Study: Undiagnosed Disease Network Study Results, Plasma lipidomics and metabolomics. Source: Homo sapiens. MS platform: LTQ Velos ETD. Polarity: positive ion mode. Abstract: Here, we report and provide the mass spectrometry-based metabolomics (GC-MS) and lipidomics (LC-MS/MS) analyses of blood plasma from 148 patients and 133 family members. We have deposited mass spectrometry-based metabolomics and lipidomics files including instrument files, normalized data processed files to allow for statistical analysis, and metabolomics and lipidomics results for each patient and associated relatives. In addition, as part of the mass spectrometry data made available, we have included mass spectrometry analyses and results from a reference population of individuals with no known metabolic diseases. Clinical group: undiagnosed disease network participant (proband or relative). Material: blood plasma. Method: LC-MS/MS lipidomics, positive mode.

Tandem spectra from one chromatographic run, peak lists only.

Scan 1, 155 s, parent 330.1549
strong (>30%): 186.1532 207.2658 271.1147 299.2703
medium (5-30%): 145.0171 181.1675 183.0104 187.1033 191.0215 240.8946 248.1718 253.2047 255.0460 256.1637 258.1922 263.2697 270.1124 272.2282 283.2650 285.8308 287.1062 295.3559 297.0965 298.3596 311.2631 312.2727 313.2458
weak (<5%): 268.9891

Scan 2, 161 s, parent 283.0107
strong (>30%): 132.9665 177.0937 201.0911 209.1010 223.1998 224.1772 247.1282 265.1819
medium (5-30%): 89.1046 103.0737 104.9166 145.9945 160.9145 169.1436 178.1082 195.1679 197.7645 205.1137 207.1372 219.0685 221.0735 225.0616 237.2440 239.1621 251.1336 255.2289 266.2600 268.2039

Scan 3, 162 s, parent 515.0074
strong (>30%): 104.9922 186.9955 268.9987

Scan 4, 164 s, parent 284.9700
strong (>30%): 104.9921 120.9662 203.1740 225.0360
medium (5-30%): 160.0536 202.8855 202.9691
weak (<5%): 186.9951

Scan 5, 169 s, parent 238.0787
strong (>30%): 122.0020 122.9893 156.2001 163.1238 169.0197 173.1130 178.0253 196.1173 219.2738 220.0605 221.0367
medium (5-30%): 93.1197 99.0759 105.0844 114.1060 115.9608 133.0256 137.9258 157.1692 164.0779 164.9989 180.1392 182.1854 202.1021 205.2180 206.1040 210.1133 212.0469

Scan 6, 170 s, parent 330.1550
strong (>30%): 185.9441 207.0314 312.2310 313.1509
medium (5-30%): 73.0430 124.0318 145.0189 160.1922 197.0737 228.9642 241.1778 247.0326 253.0467 255.0292 258.1350 268.1781 271.0795 272.1850 287.0263 298.1702 302.1839 302.8829 311.2976 320.8310
weak (<5%): 187.1369 244.2859 284.1430 297.1767

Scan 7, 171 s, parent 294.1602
strong (>30%): 212.1254 235.1501 275.1735 276.2198
medium (5-30%): 123.1197 136.1014 153.1851 163.0630 170.0826 178.2166 203.0693 213.2186 216.0802 221.1912 222.2063 233.1607 235.9273 249.1815 257.1542 257.9637 259.2434 261.1881 262.1000 277.2708
weak (<5%): 111.0918 161.1600 184.0837 251.7749

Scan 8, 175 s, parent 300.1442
strong (>30%): 241.1027 282.1930 283.0820
medium (5-30%): 135.1646 173.1751 200.1374 206.0259 259.2430 269.0763 277.2224
weak (<5%): 157.0824 168.1636 202.9959 212.2242 225.1530 258.1718 264.3035

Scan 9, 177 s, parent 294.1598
strong (>30%): 170.1188 212.0596 276.1615
medium (5-30%): 180.1924 183.9237 222.1115 230.2622 235.1057 264.1360 266.2735 275.1634 277.1646
weak (<5%): 138.0348 177.1741 181.0917 188.1713 198.1665 213.1282 221.0817 253.7642

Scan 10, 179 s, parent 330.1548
strong (>30%): 207.0641 302.8224
medium (5-30%): 145.0524 186.1406 244.9183 258.1064 270.1460 272.1519 289.1663 295.2020 298.1072 312.2142 313.1942 320.8902
weak (<5%): 187.1541 268.2342 271.1367 294.2341

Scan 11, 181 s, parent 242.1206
strong (>30%): 224.1595 225.0590
medium (5-30%): 94.9765 97.1061 125.1689 182.0219 183.1772 184.2151 196.1960 200.1837 206.2648 207.0732 212.1536 213.0990
weak (<5%): 152.9418 185.0108 208.8793 219.0262 232.9573

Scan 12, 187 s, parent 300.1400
strong (>30%): 240.1170 241.1199 282.1455 283.1608
medium (5-30%): 97.0600 98.9501 106.0032 123.9188 130.0255 165.0060 168.0463 169.1298 180.9919 194.1474 196.0475 210.1768 213.1420 222.1320 234.2600 254.1238 255.1934 258.1028 259.0717 265.1522 285.2168
weak (<5%): 208.2434 257.3009 264.1317
